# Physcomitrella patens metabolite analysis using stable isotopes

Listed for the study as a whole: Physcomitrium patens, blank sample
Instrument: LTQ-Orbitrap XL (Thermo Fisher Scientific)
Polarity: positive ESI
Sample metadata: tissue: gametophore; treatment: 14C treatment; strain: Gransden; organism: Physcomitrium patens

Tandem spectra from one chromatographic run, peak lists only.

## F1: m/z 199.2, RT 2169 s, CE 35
    74.0	100%
    100.0	37%
    117.1	9%
    157.1	4%
    158.0	11%
    171.3	3%
    181.1	86%

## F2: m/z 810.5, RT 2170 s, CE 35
    637.4	27%
    669.3	100%
    777.7	10%
    778.4	53%

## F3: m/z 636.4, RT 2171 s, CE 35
    495.4	9%
    618.4	100%

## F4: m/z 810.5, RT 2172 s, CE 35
    383.2	3%
    637.4	27%
    668.9	13%
    669.5	100%
    778.3	73%

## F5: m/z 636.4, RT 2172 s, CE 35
    496.3	11%
    619.3	100%

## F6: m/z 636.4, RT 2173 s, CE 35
    495.4	10%
    618.3	100%

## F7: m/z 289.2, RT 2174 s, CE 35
    151.1	14%
    179.1	8%
    189.2	11%
    197.2	100%
    207.2	44%
    215.2	6%
    233.2	67%
    249.2	6%
    255.2	7%
    273.2	22%

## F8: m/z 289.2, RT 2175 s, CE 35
    190.2	10%
    197.1	59%
    198.1	100%
    207.1	21%
    208.2	51%
    216.1	11%
    233.3	22%
    234.2	77%
    256.3	10%
    274.1	28%

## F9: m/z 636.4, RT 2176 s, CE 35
    495.4	10%
    618.4	100%

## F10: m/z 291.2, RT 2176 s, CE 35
    152.1	12%
    190.1	10%
    197.1	62%
    198.1	100%
    207.2	23%
    208.2	48%
    233.3	23%
    234.2	91%
    256.2	10%
    274.2	29%

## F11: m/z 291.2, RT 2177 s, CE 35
    151.2	11%
    179.2	8%
    189.2	11%
    197.1	100%
    207.2	45%
    215.1	7%
    231.2	5%
    233.2	72%
    255.2	6%
    273.1	21%

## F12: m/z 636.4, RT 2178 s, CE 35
    495.4	10%
    618.4	100%

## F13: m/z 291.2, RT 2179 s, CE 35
    151.1	12%
    190.3	13%
    197.2	60%
    198.2	99%
    207.2	22%
    208.2	53%
    232.3	10%
    233.1	18%
    234.2	100%
    274.2	37%

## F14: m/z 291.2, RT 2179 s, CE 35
    151.2	15%
    179.2	8%
    189.2	10%
    197.1	100%
    207.1	50%
    215.1	8%
    217.1	7%
    233.1	79%
    255.2	8%
    273.2	25%

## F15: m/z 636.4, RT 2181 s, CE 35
    495.5	10%
    618.4	100%

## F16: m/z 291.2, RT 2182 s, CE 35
    152.1	12%
    190.2	13%
    197.1	58%
    198.2	100%
    207.3	24%
    208.1	60%
    233.3	20%
    234.2	90%
    256.3	12%
    274.2	45%

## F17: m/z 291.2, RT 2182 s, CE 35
    151.2	15%
    179.2	8%
    189.2	11%
    197.1	100%
    207.2	35%
    215.2	7%
    231.2	7%
    233.2	64%
    255.2	10%
    273.2	32%

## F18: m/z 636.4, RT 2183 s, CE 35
    495.5	10%
    618.3	100%

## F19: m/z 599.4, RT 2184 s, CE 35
    221.2	100%
    222.2	41%
    299.3	13%
    391.4	18%
    392.3	34%
    420.4	14%
    428.3	18%
    507.8	30%
    508.4	46%
    582.4	75%

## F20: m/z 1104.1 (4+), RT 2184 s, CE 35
    1033.3	15%
    1069.7	11%
    1070.3	100%
    1157.3	10%
    1206.1	13%
    1235.3	12%
    1327.2	9%
    1328.3	9%
    1377.1	31%
    1377.9	33%

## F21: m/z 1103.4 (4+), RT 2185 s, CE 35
    1032.5	20%
    1069.0	48%
    1069.7	100%
    1155.4	15%
    1156.3	23%
    1205.5	11%
    1327.3	16%
    1376.1	35%
    1376.8	35%
    1410.9	18%

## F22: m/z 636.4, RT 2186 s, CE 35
    495.4	10%
    618.3	100%

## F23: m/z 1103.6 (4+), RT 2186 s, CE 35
    1032.9	24%
    1069.3	40%
    1070.0	100%
    1155.6	18%
    1156.5	16%
    1234.2	15%
    1235.3	15%
    1327.9	30%
    1376.4	18%
    1377.1	35%

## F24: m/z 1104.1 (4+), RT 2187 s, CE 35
    1033.5	10%
    1069.5	15%
    1070.2	100%
    1156.6	19%
    1206.2	10%
    1234.8	13%
    1327.9	16%
    1328.6	15%
    1376.9	18%
    1377.6	36%

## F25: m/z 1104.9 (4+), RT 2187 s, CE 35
    1033.5	10%
    1034.3	10%
    1070.5	16%
    1071.1	100%
    1206.9	17%
    1236.1	11%
    1328.5	11%
    1329.4	14%
    1377.7	16%
    1378.7	45%

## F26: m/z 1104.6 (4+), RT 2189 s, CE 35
    1033.7	14%
    1069.9	11%
    1070.8	100%
    1234.8	11%
    1235.7	18%
    1328.0	10%
    1329.1	16%
    1377.7	29%
    1378.4	22%
    1427.4	11%

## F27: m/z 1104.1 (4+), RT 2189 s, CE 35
    1033.2	39%
    1069.7	36%
    1070.4	100%
    1157.2	23%
    1206.1	25%
    1234.6	19%
    1235.7	23%
    1327.5	20%
    1377.0	42%
    1377.9	24%

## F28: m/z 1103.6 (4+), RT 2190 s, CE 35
    1032.8	19%
    1069.8	100%
    1155.9	21%
    1156.9	12%
    1205.4	10%
    1234.1	9%
    1235.0	10%
    1327.9	14%
    1376.8	45%
    1411.4	10%

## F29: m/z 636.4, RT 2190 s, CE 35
    495.5	10%
    618.3	100%

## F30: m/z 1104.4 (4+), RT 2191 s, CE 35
    1032.3	25%
    1033.4	26%
    1068.9	32%
    1069.6	79%
    1070.4	100%
    1071.3	58%
    1235.2	33%
    1375.9	29%
    1376.9	46%
    1378.0	26%
